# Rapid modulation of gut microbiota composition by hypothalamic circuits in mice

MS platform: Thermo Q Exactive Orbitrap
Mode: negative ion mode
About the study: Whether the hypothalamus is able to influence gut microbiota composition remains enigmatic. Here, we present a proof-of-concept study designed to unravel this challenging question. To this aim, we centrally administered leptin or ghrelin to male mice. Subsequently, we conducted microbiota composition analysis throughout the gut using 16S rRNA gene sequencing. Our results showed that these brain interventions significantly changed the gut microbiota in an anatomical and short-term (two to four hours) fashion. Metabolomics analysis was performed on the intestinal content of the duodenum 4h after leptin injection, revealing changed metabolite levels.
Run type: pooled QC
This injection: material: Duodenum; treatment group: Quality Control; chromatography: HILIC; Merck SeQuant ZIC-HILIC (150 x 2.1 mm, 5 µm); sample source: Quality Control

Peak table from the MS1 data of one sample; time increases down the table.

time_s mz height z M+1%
611 325.0414 7.7e4 - -
611 142.9449 6.7e4 - -
611 206.0828 6.6e4 - -
611 427.1777 6.5e4 - -
611 61.9866 5.8e4 - -
611 442.2306 5.7e4 - -
611 127.0050 5.7e4 - -
611 297.2433 5.0e4 - -
611 227.9371 4.8e4 - -
614 360.0716 7.2e5 - -
614 244.1303 7.0e5 - -
614 140.9873 6.8e5 - -
614 229.9374 5.6e5 - -
614 318.1670 4.7e5 - -
614 345.1780 3.0e5 - -
614 249.9423 2.8e5 - -
614 184.9934 2.7e5 - -
614 208.9352 2.4e5 - -
614 248.9219 2.3e5 - -
614 177.0413 2.2e5 - -
614 415.2198 2.1e5 - -
614 186.9347 2.1e5 - -
614 280.1068 1.9e5 - -
614 381.1544 1.8e5 - -
614 385.2092 1.5e5 - -
614 170.9979 1.4e5 - -
614 157.9322 1.2e5 - -
614 182.9806 1.2e5 - -
614 371.1935 1.1e5 - -
614 327.2330 1.0e5 - -
614 356.1052 8.6e4 - -
614 175.9427 8.4e4 - -
614 416.2149 7.6e4 - -
614 126.9063 7.3e4 - -
614 131.0726 6.4e4 - -
614 458.2617 6.0e4 - -
614 156.0675 5.1e4 - -
614 138.8613 4.5e4 - -
614 488.2364 4.4e4 - -
617 287.0520 7.5e5 - -
617 259.8159 7.2e5 - -
617 174.0569 4.5e5 - -
617 68.9958 3.9e5 - -
617 187.8617 3.8e5 - -
617 164.9873 3.5e5 - -
617 90.9807 3.5e5 - -
617 239.0774 3.4e5 - -
617 151.0623 3.1e5 - -
617 82.9545 2.8e5 - -
617 267.9525 2.6e5 - -
617 189.8589 2.4e5 - -
617 178.0518 2.0e5 - -
617 253.8268 1.7e5 - -
617 219.8460 1.6e5 - -
617 258.8188 1.6e5 - -
617 513.2675 1.5e5 - -
617 256.8219 1.4e5 - -
617 188.9427 1.3e5 - -
617 196.0551 8.0e4 - -
617 189.0414 7.8e4 - -
617 185.9482 6.5e4 - -
617 238.0205 6.3e4 - -
617 140.0365 6.1e4 - -
617 177.9138 5.4e4 - -
617 100.0048 5.2e4 - -
617 109.0419 4.5e4 - -
621 236.9714 5.8e5 - -
621 245.1143 5.4e5 - -
621 98.9499 4.6e5 - -
621 138.9718 4.4e5 - -
621 147.0309 3.5e5 - -
621 332.1252 3.4e5 - -
621 112.9891 2.7e5 - -
621 411.1651 1.4e5 - -
621 236.0050 9.7e4 - -
621 192.0675 9.4e4 - -
621 165.0567 7.6e4 - -
621 142.9831 7.3e4 - -
621 162.0240 7.1e4 - -
621 313.2383 7.1e4 - -
621 245.9472 6.9e4 - -
624 208.9864 7.5e5 - -
624 444.2094 5.8e5 - -
624 217.1198 5.8e5 - -
624 146.0470 5.2e5 - -
624 142.9997 4.9e5 - -
624 114.0573 4.5e5 - -
624 131.0362 4.2e5 - -
624 124.9562 3.4e5 - -
624 375.1884 3.2e5 - -
624 197.0674 3.0e5 - -
624 210.9837 2.6e5 - -
624 190.0552 2.5e5 1 19
624 222.0269 2.2e5 - -
624 116.0366 2.2e5 - -
624 142.0520 2.2e5 - -
624 158.0832 2.0e5 - -
624 163.0411 1.9e5 - -
624 145.0517 1.9e5 - -
624 172.0261 1.9e5 - -
624 137.1057 1.8e5 - -
624 144.0313 1.3e5 - -
624 159.0309 1.3e5 - -
624 96.9611 1.2e5 - -
624 126.0321 1.2e5 - -
624 113.0006 1.1e5 - -
624 176.0395 1.1e5 - -
624 137.0368 1.1e5 - -
624 176.0937 1.0e5 - -
624 88.0046 8.8e4 - -
624 132.0314 8.6e4 - -
624 181.0515 8.1e4 - -
624 202.1092 7.7e4 - -
624 115.0413 6.7e4 - -
624 156.0031 6.1e4 - -
624 137.0256 6.1e4 - -
624 129.0330 5.2e4 - -
627 219.0150 5.3e5 - -
627 120.0137 5.1e5 - -
627 146.0834 2.2e5 - -
627 179.0358 1.6e5 - -
627 614.3170 1.3e5 - -
627 218.1037 1.2e5 - -
627 224.1295 1.2e5 - -
627 320.1284 1.2e5 - -
627 92.9755 9.2e4 - -
627 227.0774 8.1e4 - -
627 202.0364 7.8e4 - -
627 116.9298 7.6e4 - -
627 131.0474 7.5e4 - -
627 188.0760 6.1e4 - -
627 147.0133 5.8e4 - -
627 417.1993 5.3e4 - -
627 158.0468 4.5e4 - -
627 230.0670 4.5e4 - -
630 206.1039 8.8e5 - -
630 112.0417 4.9e5 - -
630 274.1404 2.7e5 - -
630 100.9470 1.8e5 - -
630 182.9975 1.2e5 - -
630 373.1732 1.1e5 - -
630 144.9245 1.0e5 - -
630 217.0656 9.6e4 - -
630 221.0306 8.8e4 - -
630 187.0731 7.2e4 - -
630 223.0464 7.1e4 - -
633 237.0618 1.8e5 - -
633 188.0571 1.7e5 - -
633 125.0368 9.5e4 - -
633 157.0377 8.1e4 - -
633 204.0671 7.8e4 - -
633 156.0314 7.3e4 - -
633 295.2278 7.2e4 - -
637 301.1516 3.2e5 - -
637 91.0273 3.1e5 - -
637 244.1303 2.4e5 - -
637 258.1456 1.6e5 - -
637 248.0775 1.1e5 - -
637 277.0861 9.5e4 - -
640 120.9290 6.8e5 - -
640 128.9210 2.3e5 - -
640 202.8927 1.5e5 - -
643 632.7290 9.2e5 - -
643 716.6904 4.4e5 - -
643 286.8533 3.9e5 - -
643 172.9865 3.7e5 - -
643 203.1042 2.9e5 - -
643 800.6520 2.2e5 - -
643 288.8508 2.2e5 - -
643 370.8148 2.2e5 - -
643 468.8009 2.1e5 - -
643 552.7608 1.9e5 - -
643 290.0646 1.3e5 - -
643 165.0759 1.3e5 - -
643 174.0997 1.1e5 - -
643 196.9475 1.1e5 - -
643 84.9697 1.0e5 - -
643 372.8125 1.0e5 - -
643 454.7761 9.7e4 - -
643 132.9630 9.1e4 - -
643 364.8701 8.6e4 - -
643 142.9763 7.9e4 - -
643 74.2222 6.3e4 - -
643 117.0571 4.0e4 - -
646 634.7272 4.1e5 - -
646 128.9710 2.5e5 - -
646 718.6890 2.4e5 - -
646 300.8781 2.3e5 - -
646 128.9223 2.3e5 - -
646 384.8394 2.2e5 - -
646 280.9081 1.4e5 - -
646 145.9509 1.4e5 - -
646 266.9499 5.0e4 - -
649 91.0001 4.4e5 - -
649 128.9697 1.9e5 - -
649 185.0939 1.5e5 - -
649 208.0549 1.1e5 - -
649 91.0218 6.3e4 - -
652 224.0781 4.7e5 - -
652 154.0587 3.2e5 - -
652 208.0832 2.9e5 - -
652 194.0677 1.8e5 - -
652 375.2755 1.3e5 - -
652 135.0463 1.2e5 - -
652 178.0730 1.0e5 - -
652 150.0407 1.0e5 - -
659 125.0057 9.4e5 - -
659 191.9955 4.3e5 - -
659 90.9812 4.1e5 - -
659 423.2752 8.6e4 - -
659 164.0294 6.0e4 - -
659 227.1407 5.5e4 - -
662 91.0269 3.6e5 - -
662 273.0200 2.3e5 - -
662 124.0416 2.0e5 - -
662 149.0476 1.9e5 - -
662 401.1301 1.3e5 - -
662 66.0097 9.5e4 - -
662 162.0499 5.9e4 - -
662 194.1041 4.9e4 - -
662 271.2272 4.7e4 - -
665 134.0484 7.1e5 1 7
665 238.9787 3.6e5 - -
665 201.1251 2.4e5 - -
665 98.9497 2.0e5 - -
665 229.1558 1.4e5 - -
665 446.2256 1.3e5 - -
665 169.0516 1.1e5 - -
665 144.0466 8.0e4 - -
665 213.1250 7.5e4 - -
665 206.0675 6.4e4 - -
665 390.8707 6.4e4 - -
665 210.0778 6.0e4 - -
669 126.9372 9.1e5 - -
669 163.0259 8.7e5 - -
669 173.0100 8.3e5 - -
669 105.0204 8.2e5 - -
669 140.9873 7.0e5 - -
669 375.1886 7.0e5 - -
669 128.9343 6.2e5 - -
669 122.0593 5.2e5 - -
669 165.0413 5.0e5 - -
669 154.9997 4.6e5 - -
669 192.0344 4.4e5 - -
669 112.0416 4.4e5 - -
669 119.0493 4.0e5 - -
669 433.1940 3.0e5 - -
669 432.2102 3.0e5 - -
669 686.1446 3.0e5 - -
669 232.9316 2.8e5 - -
669 82.9546 2.7e5 - -
669 187.9426 2.6e5 - -
669 77.0287 2.5e5 - -
669 301.1517 2.4e5 - -
669 558.2898 2.2e5 - -
669 514.2838 2.2e5 - -
669 171.0785 2.2e5 - -
669 430.2310 2.2e5 - -
669 372.1892 2.2e5 - -
669 294.0285 1.9e5 - -
669 203.9372 1.7e5 - -
669 286.1407 1.7e5 - -
669 359.1940 1.7e5 - -
669 229.9374 1.5e5 - -
669 172.9587 1.4e5 - -
669 254.9814 1.3e5 - -
669 130.9312 1.1e5 - -
669 402.1995 1.1e5 - -
669 72.9932 9.6e4 - -
669 233.9302 9.1e4 - -
669 174.0418 7.7e4 - -
669 99.0095 5.7e4 - -
672 196.0291 8.7e5 - -
672 237.0882 7.8e5 - -
672 195.0517 6.7e5 - -
672 320.0921 5.9e5 - -
672 260.1248 2.5e5 - -
672 215.1405 2.3e5 - -
672 416.2152 2.2e5 - -
672 302.0469 2.1e5 - -
672 414.1995 1.7e5 - -
672 213.0888 4.2e4 - -
672 162.0783 4.0e4 - -
675 214.0242 4.4e5 - -
675 118.0060 4.5e4 - -
678 166.0399 5.0e5 - -
678 346.1620 2.1e5 - -
678 243.0986 1.3e5 - -
678 90.9939 1.2e5 - -
678 469.2413 8.0e4 - -
678 112.0247 5.9e4 - -
678 90.9853 5.7e4 - -
681 130.0523 3.5e5 - -
681 173.0940 3.0e5 - -
681 267.0719 1.5e5 - -
681 230.1148 1.4e5 - -
681 403.3067 4.3e4 - -
681 196.0551 3.5e4 - -
684 187.1095 6.8e5 - -
684 86.0000 3.1e5 - -
684 245.9842 3.1e5 - -
684 361.1729 2.3e5 - -
684 132.8691 2.0e5 - -
684 460.2046 1.3e5 - -
684 144.0677 1.3e5 - -
684 182.9977 1.2e5 - -
684 134.8662 1.1e5 - -
684 94.0121 7.2e4 - -
684 125.0257 5.1e4 - -
684 103.0047 5.0e4 - -
688 178.9736 5.4e5 - -
691 152.0607 4.6e5 - -
691 186.0391 3.4e5 - -
691 246.9600 2.6e5 - -
691 268.9417 1.6e5 - -
694 792.8620 7.2e5 - -
694 112.9931 7.1e5 - -
694 102.9579 6.3e5 - -
694 127.0025 3.6e5 - -
694 238.9320 3.0e5 - -
694 860.8504 3.0e5 - -
694 248.9717 2.9e5 - -
694 112.9955 2.8e5 - -
694 330.9633 2.7e5 - -
694 758.8692 2.2e5 - -
694 262.9758 2.1e5 - -
694 224.0782 2.0e5 - -
694 112.9757 1.9e5 - -
694 398.9510 1.9e5 - -
694 316.9673 1.7e5 - -
694 180.9852 1.5e5 - -
694 84.9912 1.4e5 - -
694 156.0289 1.1e5 - -
694 65.4347 5.6e4 - -
697 157.0128 5.0e5 - -
697 690.8810 3.9e5 - -
697 91.0273 3.7e5 - -
697 622.8926 2.7e5 - -
697 466.9386 2.1e5 - -
697 306.9190 1.8e5 - -
697 62.2413 1.8e5 - -
697 534.9244 1.5e5 - -
697 79.2388 1.2e5 - -
697 602.9134 1.2e5 - -
697 194.9893 1.2e5 - -
697 240.9288 1.1e5 - -
697 374.9067 1.1e5 - -
697 250.9757 8.1e4 - -
697 442.8934 7.7e4 - -
697 222.9843 7.6e4 - -
697 197.9637 6.3e4 - -
700 414.0432 6.1e5 - -
700 482.0301 4.1e5 - -
700 180.9675 2.7e5 - -
700 90.9804 2.7e5 - -
700 112.9787 2.2e5 - -
700 826.8549 1.5e5 - -
700 91.9908 1.3e5 - -
700 554.9038 7.1e4 - -
704 455.1014 8.3e5 - -
704 112.9924 5.1e5 - -
704 341.1090 3.2e5 - -
704 136.0357 8.7e4 - -
704 332.9221 4.6e4 - -
707 228.0814 1.6e5 - -
707 224.9996 9.3e4 - -
710 417.0112 7.5e5 - -
710 391.0159 3.7e5 - -
710 264.9340 4.9e4 - -
713 199.9699 4.2e5 - -
713 91.0234 5.2e4 - -
716 129.9769 6.5e5 - -
716 74.0249 6.4e5 - -
716 90.9857 8.7e4 - -
716 261.0225 7.6e4 - -
716 210.0705 3.3e4 - -
720 193.0360 4.7e5 - -
720 90.9810 4.1e5 - -
720 68.9958 3.2e5 - -
720 164.0398 3.1e5 - -
720 226.0395 2.5e5 - -
720 267.0206 2.4e5 - -
720 240.0104 2.3e5 - -
720 358.1736 1.0e5 - -
720 269.0877 6.6e4 - -
720 237.0619 3.7e4 - -
723 113.0369 8.0e5 - -
723 108.0435 7.5e5 - -
723 201.0886 3.2e5 - -
723 238.9941 3.1e5 - -
723 114.0208 3.0e5 - -
723 154.9997 1.9e5 - -
723 124.0085 1.2e5 - -
723 182.9970 1.1e5 - -
723 229.1559 9.5e4 - -
723 274.1041 9.3e4 - -
723 182.9805 9.2e4 - -
723 308.0989 5.3e4 - -
723 174.0418 4.8e4 - -
723 205.0360 3.4e4 - -
